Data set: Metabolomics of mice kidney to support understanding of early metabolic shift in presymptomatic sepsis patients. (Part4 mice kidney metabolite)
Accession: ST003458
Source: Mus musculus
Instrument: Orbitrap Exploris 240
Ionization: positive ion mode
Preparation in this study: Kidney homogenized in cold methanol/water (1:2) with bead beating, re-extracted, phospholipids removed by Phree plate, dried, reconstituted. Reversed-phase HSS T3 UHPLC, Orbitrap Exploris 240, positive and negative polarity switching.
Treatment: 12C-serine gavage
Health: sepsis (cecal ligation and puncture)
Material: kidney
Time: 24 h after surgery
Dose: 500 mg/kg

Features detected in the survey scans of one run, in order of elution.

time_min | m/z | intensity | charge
6.99 | 721.383 | 1.9e5 | -
7.01 | 763.172 | 1.6e6 | -
7.01 | 763.249 | 1.4e6 | -
7.01 | 827.102 | 1.3e6 | -
7.01 | 901.928 | 1.1e6 | -
7.01 | 320.207 | 1.1e6 | -
7.01 | 763.556 | 1.1e6 | -
7.01 | 827.185 | 1.0e6 | -
7.01 | 902.111 | 9.9e5 | -
7.01 | 174.112 | 9.5e5 | -
7.01 | 352.166 | 9.1e5 | -
7.01 | 196.094 | 8.8e5 | -
7.01 | 763.634 | 8.6e5 | -
7.01 | 902.020 | 8.6e5 | -
7.01 | 708.945 | 8.4e5 | -
7.01 | 902.202 | 8.0e5 | -
7.01 | 76.039 | 7.7e5 | -
7.01 | 366.237 | 7.6e5 | -
7.01 | 708.802 | 6.7e5 | -
7.01 | 708.874 | 6.7e5 | -
7.01 | 299.110 | 6.6e5 | -
7.01 | 901.837 | 6.4e5 | -
7.01 | 826.604 | 6.2e5 | -
7.01 | 901.747 | 6.0e5 | -
7.01 | 902.294 | 5.1e5 | -
7.01 | 827.268 | 5.0e5 | -
7.01 | 324.190 | 4.9e5 | -
7.01 | 708.734 | 4.8e5 | -
7.01 | 709.017 | 4.5e5 | -
7.01 | 709.089 | 4.1e5 | -
7.01 | 901.658 | 3.5e5 | -
7.01 | 902.384 | 3.2e5 | -
7.01 | 557.283 | 3.2e5 | 2
7.01 | 767.627 | 2.9e5 | -
7.01 | 403.234 | 2.5e5 | -
7.01 | 902.477 | 2.4e5 | -
7.01 | 756.025 | 2.3e5 | -
7.01 | 831.348 | 2.3e5 | -
7.01 | 779.402 | 2.1e5 | -
7.01 | 486.329 | 2.0e5 | -
7.02 | 423.275 | 8.2e5 | -
7.02 | 113.060 | 7.4e5 | -
7.02 | 340.163 | 6.6e5 | -
7.02 | 227.212 | 5.6e5 | -
7.02 | 761.024 | 4.2e5 | -
7.02 | 197.078 | 4.0e5 | -
7.02 | 789.181 | 3.8e5 | -
7.02 | 760.623 | 3.5e5 | -
7.02 | 522.625 | 3.4e5 | 3
7.02 | 317.125 | 2.7e5 | -
7.02 | 724.400 | 2.3e5 | -
7.02 | 796.913 | 2.2e5 | -
7.02 | 195.100 | 2.0e5 | -
7.02 | 797.164 | 1.9e5 | -
7.03 | 783.435 | 1.5e6 | 1
7.03 | 626.949 | 1.1e6 | 1
7.03 | 627.551 | 1.1e6 | -
7.03 | 390.740 | 8.9e5 | -
7.03 | 522.792 | 5.9e5 | 3
7.03 | 627.751 | 5.5e5 | -
7.03 | 585.373 | 4.7e5 | -
7.03 | 570.847 | 4.7e5 | -
7.03 | 747.422 | 4.6e5 | -
7.03 | 750.767 | 3.4e5 | 3
7.03 | 429.211 | 2.6e5 | -
7.03 | 913.824 | 2.5e5 | -
7.03 | 753.655 | 2.0e5 | -
7.04 | 299.140 | 1.3e6 | -
7.04 | 625.896 | 1.1e6 | 2
7.04 | 230.139 | 8.4e5 | -
7.04 | 529.330 | 8.2e5 | 2
7.04 | 445.288 | 7.2e5 | -
7.04 | 762.414 | 4.8e5 | -
7.04 | 630.555 | 4.4e5 | -
7.04 | 364.223 | 4.4e5 | -
7.04 | 662.823 | 3.8e5 | -
7.04 | 747.220 | 3.8e5 | -
7.04 | 789.429 | 3.1e5 | -
7.04 | 441.308 | 3.1e5 | -
7.04 | 778.766 | 2.9e5 | -
7.04 | 447.263 | 2.8e5 | -
7.04 | 212.176 | 2.8e5 | -
7.04 | 801.405 | 2.7e5 | -
7.04 | 588.333 | 2.6e5 | -
7.04 | 386.205 | 2.1e5 | -
7.05 | 787.189 | 1.6e6 | 2
7.05 | 629.953 | 1.6e6 | -
7.05 | 630.153 | 1.4e6 | -
7.05 | 203.121 | 1.3e6 | -
7.05 | 786.938 | 1.0e6 | 2
7.05 | 629.752 | 1.0e6 | 1
7.05 | 630.354 | 7.7e5 | -
7.05 | 187.090 | 6.8e5 | -
7.05 | 111.117 | 5.3e5 | -
7.05 | 69.070 | 4.5e5 | -
7.05 | 525.129 | 4.0e5 | -
7.05 | 205.101 | 3.8e5 | -
7.05 | 525.295 | 3.8e5 | -
7.05 | 463.288 | 2.5e5 | -
7.05 | 774.781 | 2.4e5 | -
7.05 | 793.429 | 2.2e5 | -
7.05 | 398.208 | 2.0e5 | -
7.06 | 342.239 | 7.2e5 | -
7.06 | 213.110 | 3.1e5 | -
7.06 | 378.239 | 2.8e5 | -
7.06 | 158.117 | 1.9e5 | -
7.07 | 683.215 | 7.5e5 | -
7.07 | 467.302 | 7.3e5 | -
7.07 | 453.344 | 4.1e5 | -
7.07 | 325.222 | 3.7e5 | -
7.07 | 673.089 | 3.5e5 | -
7.07 | 673.374 | 2.7e5 | -
7.07 | 697.917 | 2.4e5 | -
7.07 | 486.272 | 2.2e5 | -
7.07 | 672.945 | 2.2e5 | -
7.07 | 676.630 | 2.0e5 | -
7.08 | 721.233 | 1.0e6 | 3
7.08 | 865.076 | 8.9e5 | -
7.08 | 376.224 | 8.8e5 | 1
7.08 | 721.066 | 8.6e5 | 3
7.08 | 311.142 | 8.5e5 | -
7.08 | 865.278 | 6.8e5 | -
7.08 | 819.857 | 6.4e5 | -
7.08 | 683.048 | 6.3e5 | 3
7.08 | 865.480 | 6.3e5 | -
7.08 | 820.059 | 4.1e5 | -
7.08 | 676.880 | 3.5e5 | -
7.09 | 769.061 | 1.4e6 | -
7.09 | 506.830 | 1.4e6 | 2
7.09 | 769.427 | 1.3e6 | -
7.09 | 845.765 | 1.1e6 | 2
7.09 | 705.307 | 9.9e5 | -
7.09 | 939.851 | 9.7e5 | -
7.09 | 705.224 | 9.2e5 | -
7.09 | 769.517 | 8.9e5 | -
7.09 | 756.420 | 8.6e5 | 2
7.09 | 705.140 | 8.4e5 | -
7.09 | 705.057 | 8.3e5 | -
7.09 | 489.315 | 8.1e5 | 2
7.09 | 939.739 | 7.9e5 | 3
7.09 | 449.276 | 7.8e5 | 1
7.09 | 819.149 | 7.4e5 | 2
7.09 | 504.616 | 7.3e5 | 3
7.09 | 846.469 | 6.2e5 | 1
7.09 | 768.878 | 6.0e5 | -
7.09 | 616.389 | 5.9e5 | 3
7.09 | 819.251 | 5.2e5 | -
7.09 | 818.947 | 5.1e5 | 2
7.09 | 774.054 | 5.1e5 | -
7.09 | 771.152 | 4.8e5 | -
7.09 | 769.606 | 4.7e5 | -
7.09 | 705.388 | 4.6e5 | 1
7.09 | 704.974 | 4.5e5 | -
7.09 | 939.630 | 4.4e5 | 3
7.09 | 739.921 | 4.2e5 | 2
7.09 | 940.185 | 4.2e5 | -
7.09 | 865.678 | 4.2e5 | -
7.09 | 819.047 | 3.9e5 | -
7.09 | 694.640 | 3.8e5 | -
7.09 | 770.609 | 3.7e5 | -
7.09 | 706.475 | 3.6e5 | -
7.09 | 723.400 | 3.4e5 | -
7.09 | 694.890 | 3.4e5 | -
7.09 | 851.459 | 3.3e5 | -
7.09 | 847.968 | 2.7e5 | -
7.09 | 380.252 | 2.5e5 | -
7.09 | 824.437 | 2.5e5 | -
7.09 | 864.876 | 2.5e5 | -
7.09 | 782.443 | 2.2e5 | -
7.11 | 845.867 | 1.6e6 | 2
7.11 | 824.962 | 1.5e6 | 2
7.11 | 825.213 | 1.4e6 | -
7.11 | 86.096 | 1.3e6 | -
7.11 | 708.934 | 1.2e6 | -
7.11 | 186.112 | 1.2e6 | -
7.11 | 812.942 | 9.9e5 | 2
7.11 | 768.970 | 9.3e5 | -
7.11 | 771.446 | 8.7e5 | 2
7.11 | 824.712 | 8.6e5 | -
7.11 | 845.667 | 8.6e5 | 1
7.11 | 670.581 | 8.2e5 | -
7.11 | 837.975 | 7.1e5 | -
7.11 | 88.021 | 6.3e5 | -
7.11 | 759.799 | 6.0e5 | -
7.11 | 656.172 | 5.0e5 | -
7.11 | 771.060 | 4.6e5 | -
7.11 | 784.688 | 4.6e5 | 2
7.11 | 471.258 | 4.4e5 | -
7.11 | 760.200 | 4.2e5 | -
7.11 | 771.243 | 4.0e5 | -
7.11 | 804.460 | 3.8e5 | -
7.11 | 759.999 | 3.4e5 | -
7.11 | 227.175 | 3.1e5 | -
7.11 | 846.564 | 2.8e5 | -
7.11 | 84.960 | 2.3e5 | -
7.11 | 775.961 | 2.3e5 | -
7.11 | 851.556 | 2.1e5 | -
7.11 | 760.398 | 1.9e5 | -
7.12 | 670.380 | 1.0e6 | -
7.12 | 837.724 | 9.2e5 | 2
